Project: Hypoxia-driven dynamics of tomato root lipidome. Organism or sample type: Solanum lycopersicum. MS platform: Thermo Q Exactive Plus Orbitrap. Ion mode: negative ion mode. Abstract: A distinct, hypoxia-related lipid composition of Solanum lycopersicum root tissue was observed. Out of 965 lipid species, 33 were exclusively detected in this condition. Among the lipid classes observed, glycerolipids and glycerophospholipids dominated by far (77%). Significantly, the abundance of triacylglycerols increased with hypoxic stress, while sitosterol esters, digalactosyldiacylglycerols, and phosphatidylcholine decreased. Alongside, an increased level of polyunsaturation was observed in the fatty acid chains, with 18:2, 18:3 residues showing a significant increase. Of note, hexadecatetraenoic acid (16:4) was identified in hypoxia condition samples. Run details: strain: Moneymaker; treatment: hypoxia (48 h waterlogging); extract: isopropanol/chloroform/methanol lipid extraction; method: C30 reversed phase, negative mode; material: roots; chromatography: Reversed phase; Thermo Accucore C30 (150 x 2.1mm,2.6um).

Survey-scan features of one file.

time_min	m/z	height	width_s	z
5.14	213.918	1.2e5	51	-
5.14	116.924	1.1e5	27	-
5.14	144.918	9.8e4	13	-
5.14	285.244	8.5e4	15	-
5.14	144.867	8.3e4	17	-
5.14	228.853	6.8e4	51	-
5.14	116.887	5.5e4	17	-
5.17	130.928	3.3e5	14	-
5.17	118.931	1.2e5	304	-
5.20	115.915	1.3e5	12	-
5.28	115.915	1.5e5	31	-
5.28	115.959	1.2e5	21	-
5.28	144.916	1.0e5	34	-
5.31	158.967	1.2e5	24	-
5.31	112.998	6.4e4	16	-
5.31	596.935	5.3e4	13	-
5.33	112.988	1.0e5	63	-
5.33	132.899	7.9e4	37	-
5.33	170.832	6.3e4	33	-
5.36	779.407	4.0e5	10	1
5.36	612.947	5.1e4	50	-
5.38	408.161	7.5e4	12	-
5.38	113.024	6.3e4	17	-
5.44	591.261	8.6e4	22	1
5.46	342.207	1.0e5	21	1
5.49	112.980	1.5e5	24	-
5.49	429.194	5.7e4	9	-
5.51	259.901	4.0e5	284	1
5.51	118.925	3.3e5	307	-
5.51	117.924	2.0e5	242	-
5.51	158.968	1.9e5	16	-
5.51	112.945	1.5e5	31	-
5.51	375.275	1.4e5	12	1
5.51	115.879	1.4e5	33	-
5.51	340.860	1.4e5	102	-
5.51	158.968	1.4e5	58	-
5.51	343.852	1.3e5	64	-
5.51	158.909	1.3e5	22	-
5.51	349.242	1.0e5	11	-
5.51	383.259	9.4e4	17	-
5.51	116.886	7.0e4	78	-
5.51	428.187	6.8e4	24	-
5.51	498.970	6.7e4	20	-
5.51	112.998	6.1e4	25	-
5.51	150.888	5.3e4	14	-
5.54	112.980	1.4e5	34	-
5.54	340.236	1.0e5	20	-
5.54	532.931	6.6e4	8	-
5.54	496.973	6.4e4	23	-
5.54	491.784	5.4e4	98	-
5.54	100.945	5.3e4	16	-
5.57	279.233	2.2e5	19	1
5.57	112.988	1.4e5	56	-
5.57	122.023	1.2e5	245	-
5.57	325.238	1.1e5	13	-
5.57	538.133	1.0e5	20	-
5.57	159.041	1.0e5	37	-
5.57	116.924	7.8e4	11	-
5.57	144.928	7.6e4	39	-
5.57	158.983	6.4e4	30	-
5.57	422.162	5.1e4	20	-
5.57	377.164	5.0e4	8	-
5.62	144.917	9.3e4	24	-
5.64	313.239	1.6e5	38	1
5.64	144.978	8.0e4	28	-
5.67	341.142	8.6e4	22	-
5.70	115.879	1.2e5	13	-
5.73	386.140	1.4e5	20	-
5.75	112.946	1.2e5	22	-
5.75	115.925	6.1e4	77	-
5.78	130.928	3.6e5	57	-
5.78	615.315	8.5e4	9	1
5.78	159.982	5.6e4	142	-
5.80	100.925	4.8e5	17	-
5.80	408.335	1.0e5	14	-
5.80	116.931	7.2e4	128	-
5.80	547.328	5.5e4	9	-
5.83	341.270	2.2e5	11	1
5.83	112.980	1.1e5	30	-
5.83	158.969	9.6e4	35	-
5.83	661.305	6.0e4	13	-
5.83	461.247	5.2e4	22	-
5.86	144.916	9.0e4	42	-
5.86	116.923	7.0e4	40	-
5.88	176.912	1.7e5	6	-
5.94	299.259	1.1e5	24	-
5.96	148.938	1.1e5	64	-
5.96	115.961	1.1e5	22	-
5.98	432.161	9.4e4	27	1
5.98	597.189	9.2e4	24	1
5.98	457.317	7.5e4	27	-
6.01	339.233	3.9e5	33	-
6.01	403.158	3.7e5	23	1
6.01	261.914	1.1e5	67	-
6.01	562.133	8.2e4	27	-
6.01	349.239	8.0e4	19	-
6.01	437.206	5.9e4	18	-
6.01	451.163	5.8e4	29	-
6.01	551.199	5.0e4	24	-
6.04	303.233	1.4e5	16	1
6.04	248.960	8.1e4	29	-
6.04	643.179	5.0e4	27	-
6.04	563.135	4.9e4	23	-
6.06	112.980	1.2e5	45	-
6.06	446.161	6.0e4	21	-
6.09	115.915	1.2e5	27	-
6.12	115.880	1.1e5	10	-
6.14	450.160	5.7e4	24	-
6.16	158.911	7.2e4	19	-
6.19	537.307	7.2e4	7	-
6.19	112.998	6.3e4	30	-
6.19	471.333	6.0e4	24	-
6.21	112.989	1.2e5	29	-
6.21	552.331	5.8e4	16	-
6.28	100.925	4.6e5	28	-
6.28	144.928	9.8e4	155	-
6.31	762.435	1.1e5	6	1
6.31	127.039	1.0e5	71	-
6.34	116.924	8.5e4	29	-
6.34	244.849	8.0e4	27	-
6.36	144.978	8.5e4	24	-
6.36	287.904	6.1e4	21	-
6.41	257.908	1.8e5	21	-
6.41	154.973	6.7e4	26	-
6.45	213.918	8.2e4	20	-
6.45	158.892	6.0e4	38	-
6.45	405.268	5.7e4	11	-
6.45	241.913	4.9e4	17	-
6.47	130.928	2.9e5	10	-
6.47	163.896	8.2e4	18	-
6.50	299.259	8.8e4	24	-
6.52	144.867	8.4e4	12	-
6.52	116.887	6.4e4	15	-
6.54	418.876	7.9e4	24	-
6.57	115.915	1.2e5	41	-
6.61	113.023	2.1e5	7	-
6.61	112.980	1.4e5	16	-
6.61	148.938	1.1e5	129	-
6.61	468.143	7.8e4	20	-
6.61	674.383	7.1e4	9	1
6.64	159.039	1.5e5	23	-
6.64	106.917	8.2e4	339	-
6.64	546.947	5.9e4	19	-
6.64	544.950	5.3e4	22	-
6.66	255.233	3.0e5	19	-
6.66	501.314	2.7e5	17	1
6.66	157.983	5.5e4	45	-
6.66	384.263	5.4e4	19	-
6.69	204.940	7.6e4	49	-
6.69	158.990	6.8e4	31	-
6.69	201.940	5.3e4	63	-
6.72	112.980	1.7e5	27	-
6.72	384.161	1.1e5	20	1
6.74	471.312	7.5e4	15	-
6.77	485.349	1.8e5	25	1
6.77	158.980	1.2e5	42	-
6.77	280.898	6.7e4	16	-
6.77	198.941	4.9e4	45	-
6.80	341.857	3.3e5	260	-
6.80	514.133	3.0e5	19	1
6.80	301.239	2.4e5	19	1
6.80	353.164	2.3e5	8	-
6.80	332.827	1.5e5	24	-
6.80	398.161	1.5e5	18	-
6.80	383.259	1.4e5	38	-
6.80	260.899	1.3e5	33	-
6.80	294.950	9.5e4	19	-
6.80	390.127	8.8e4	16	-
6.80	144.959	8.5e4	43	-
6.80	490.786	7.6e4	38	-
6.80	437.206	7.3e4	38	-
6.80	512.139	6.5e4	18	-
6.80	112.998	5.8e4	22	-
6.80	560.962	5.4e4	19	-
6.80	334.824	5.1e4	45	-
6.80	525.004	4.9e4	16	-
6.82	342.855	3.8e5	331	-
6.82	610.391	2.4e5	8	1
6.82	248.960	2.3e5	19	-
6.82	158.981	2.1e5	20	-
6.82	112.988	1.8e5	42	-
6.82	158.911	1.5e5	31	-
6.82	643.179	1.3e5	10	1
6.82	371.153	1.2e5	10	-
6.82	256.236	8.5e4	8	-
6.82	158.983	8.4e4	28	-
6.82	331.829	6.9e4	8	-
6.82	410.843	5.6e4	23	-
6.82	367.285	5.2e4	8	-
6.85	146.922	3.7e5	13	-
6.90	130.928	3.1e5	26	-
6.90	115.915	1.3e5	32	-
6.90	158.081	5.3e4	14	-
6.93	491.784	6.3e4	24	-
6.93	111.007	5.4e4	186	-
6.96	117.918	4.7e5	8	-
6.96	410.177	1.1e5	16	-
6.96	428.177	6.9e4	16	-
6.96	407.169	4.9e4	36	-
6.98	112.980	1.4e5	26	-
7.06	112.980	1.5e5	19	-
7.06	655.159	1.4e5	9	1
7.06	112.944	1.3e5	33	-
7.06	597.189	6.5e4	42	1
7.06	770.498	5.3e4	24	1
7.09	146.922	3.6e5	138	-
7.09	281.249	2.5e5	19	1
7.09	540.149	2.1e5	17	1
7.09	327.254	2.0e5	17	1
7.09	596.393	1.2e5	11	-
7.09	379.179	6.4e4	17	-
7.09	416.143	5.6e4	9	-
7.09	158.990	5.6e4	16	-
7.11	159.040	1.1e5	9	-
7.11	424.177	9.2e4	16	-
7.11	494.159	7.3e4	19	-
7.14	112.988	1.8e5	46	-
7.14	112.997	5.8e4	14	-
7.17	115.915	1.2e5	32	-
7.22	115.959	1.2e5	22	-
7.22	144.916	8.9e4	65	-
7.22	144.978	7.6e4	13	-
7.22	244.849	6.3e4	21	-
7.22	287.904	6.1e4	19	-
7.22	158.892	5.4e4	13	-
7.22	781.474	4.9e4	8	-
7.25	500.368	1.5e5	24	-
7.25	115.915	1.3e5	27	-
7.25	447.333	6.4e4	19	-
7.25	195.033	5.4e4	244	-
7.27	257.909	1.7e5	25	-
7.27	670.446	6.5e4	6	-
7.30	417.876	2.1e5	19	1
7.30	213.910	2.0e5	110	-
7.30	115.960	1.2e5	43	-
7.30	116.968	6.3e4	49	-
7.30	202.857	5.7e4	25	-
7.33	508.341	3.7e5	11	1
7.33	566.347	7.6e4	11	-
7.35	100.925	4.9e5	64	-
7.35	130.928	3.0e5	19	-
7.35	256.906	1.9e5	355	-
7.35	519.327	1.1e5	18	1
7.35	116.924	8.6e4	22	-
7.35	856.535	6.4e4	22	1
7.38	158.892	5.7e4	19	-
7.41	823.441	5.1e4	13	-
7.41	202.939	5.0e4	157	-
7.46	112.980	1.4e5	29	-
7.46	627.412	6.5e4	24	1
7.46	329.902	5.6e4	32	-
7.49	414.172	2.6e5	16	1
7.49	112.980	1.5e5	24	-
7.49	525.380	7.6e4	22	-
7.49	116.932	6.4e4	41	-
7.51	112.945	1.5e5	11	-
7.54	115.915	1.2e5	29	-
7.54	703.505	9.8e4	8	1
7.54	116.924	8.1e4	10	-
7.59	130.928	3.7e5	30	-
7.59	465.304	1.6e5	9	1
7.59	369.174	1.5e5	19	-
7.59	115.879	1.3e5	52	-
7.59	163.921	5.8e4	32	-
7.59	768.482	5.2e4	35	1
7.62	145.049	4.2e5	414	1
7.62	137.023	2.0e5	286	-
7.62	309.207	1.1e5	40	1
7.62	160.990	8.4e4	184	-
7.65	112.945	1.5e5	10	-
7.65	158.968	1.2e5	59	-
7.65	403.307	1.1e5	11	-
7.65	158.969	1.1e5	14	-
7.65	212.849	6.7e4	11	-
7.65	456.219	5.4e4	16	-
7.70	113.023	1.6e5	5	-
7.81	513.380	9.0e4	25	1
7.81	213.918	7.5e4	68	-
7.83	605.406	2.4e5	8	1
7.83	144.979	7.3e4	18	-
7.86	561.379	3.1e5	11	1
7.86	607.386	5.1e4	10	-
7.88	641.427	1.8e5	10	1
7.88	642.347	1.1e5	10	1
7.88	112.998	7.0e4	30	-
7.88	482.364	5.9e4	14	-
7.88	119.931	5.7e4	22	-
7.88	528.370	4.9e4	16	-
7.91	147.920	2.3e5	21	-
7.91	369.174	8.9e4	8	-
7.91	144.865	8.1e4	38	-
7.91	116.886	6.4e4	27	-
7.94	301.904	7.7e4	40	-
7.96	214.909	5.6e4	68	-
7.99	130.928	3.3e5	67	-
7.99	116.968	7.0e4	52	-
8.02	100.925	4.9e5	11	-
8.02	115.915	1.2e5	56	-
8.02	377.165	1.2e5	14	-
8.02	163.896	7.4e4	78	-
8.02	196.854	6.1e4	17	-
8.04	204.882	7.3e4	68	-
8.04	193.931	7.0e4	8	-
8.04	746.498	6.4e4	30	-
8.07	210.916	9.9e4	121	-
8.07	144.916	8.5e4	10	-
8.10	605.406	2.3e5	18	1
8.10	113.024	8.3e4	11	-
8.12	115.961	1.0e5	30	-
8.12	116.932	6.8e4	13	-
8.15	610.409	8.8e4	11	1
8.15	112.998	6.4e4	27	-
8.15	115.925	6.2e4	119	-
8.20	627.448	7.2e4	13	1
8.20	144.980	7.0e4	27	-
8.20	158.911	6.6e4	18	-
8.20	116.969	5.7e4	34	-
8.25	655.443	4.2e5	10	1
8.25	115.924	1.5e5	289	-
8.25	112.988	1.5e5	51	-
8.25	832.535	6.5e4	13	1
8.28	173.925	3.1e5	100	-
8.28	115.879	1.2e5	11	-
8.28	158.892	8.7e4	13	-
8.31	112.980	1.3e5	33	-
8.31	127.039	1.0e5	114	-
8.33	527.395	5.3e4	21	-
8.36	580.362	3.4e5	13	1
8.36	161.893	8.3e4	125	-
8.36	144.916	7.1e4	30	-
8.36	203.883	6.4e4	68	-
8.36	287.904	6.1e4	65	-
8.39	206.883	1.0e5	70	-
8.41	522.357	3.9e5	11	1
8.41	112.980	1.3e5	38	-
8.47	825.456	1.9e5	10	1
8.47	115.916	1.2e5	11	-
8.47	734.477	7.3e4	6	1
8.47	158.892	6.7e4	37	-
8.49	100.925	4.3e5	9	-
8.49	101.940	1.8e5	81	-
8.49	840.540	1.2e5	33	1
8.49	513.380	9.4e4	19	1
8.49	144.866	8.7e4	45	-
8.49	274.896	8.1e4	16	-
8.49	115.941	6.6e4	176	-
8.49	217.854	6.4e4	11	-
8.52	159.982	5.8e4	110	-
8.55	744.483	1.0e5	9	1
8.55	205.883	5.1e4	60	-
8.57	112.998	6.2e4	25	-
8.60	641.464	1.4e5	17	1
8.60	327.291	9.9e4	16	-
8.63	729.178	7.2e4	8	1
8.63	322.798	5.6e4	76	-
8.70	117.924	1.5e5	81	-
8.70	200.884	5.5e4	68	-
8.73	744.483	1.1e5	6	-
8.73	144.928	8.7e4	33	-
8.76	564.367	5.4e4	13	-
8.78	115.915	1.2e5	21	-
8.78	399.348	1.2e5	11	1
8.78	752.488	7.8e4	21	-
8.81	101.923	1.2e5	87	-
8.81	695.474	7.0e4	17	-
8.81	260.916	6.1e4	28	-
8.81	100.945	5.8e4	119	-
8.84	226.978	3.7e5	111	-
8.84	112.946	1.7e5	43	-
8.84	159.041	7.6e4	8	-
8.84	116.886	6.3e4	79	-
8.84	158.990	5.4e4	25	-
8.86	160.917	2.0e5	270	-
8.86	248.960	1.9e5	13	-
8.86	158.967	1.5e5	14	-
8.86	158.909	1.2e5	27	-
8.86	127.039	1.1e5	14	-
8.86	381.195	9.2e4	11	-
8.86	335.856	5.9e4	65	-
8.86	338.858	5.7e4	59	-
8.89	112.980	1.7e5	43	-
8.89	336.856	1.4e5	103	-
8.89	198.864	8.8e4	48	-
8.89	333.856	8.6e4	27	-
8.89	193.931	5.8e4	16	-
8.92	794.498	2.2e5	16	1
8.92	112.981	1.9e5	10	-
8.92	114.989	1.3e5	204	-
8.92	115.916	1.2e5	36	-
8.92	116.924	9.0e4	30	-
8.92	334.855	8.6e4	59	-
8.92	280.898	7.8e4	13	-
8.92	294.950	5.5e4	16	-
8.92	639.448	5.1e4	14	1
8.94	542.165	1.7e5	13	1
8.94	159.039	1.4e5	10	-
8.94	528.399	9.3e4	16	1
8.94	426.193	7.1e4	13	-
8.94	734.440	6.8e4	8	-
8.97	283.264	2.9e5	14	1
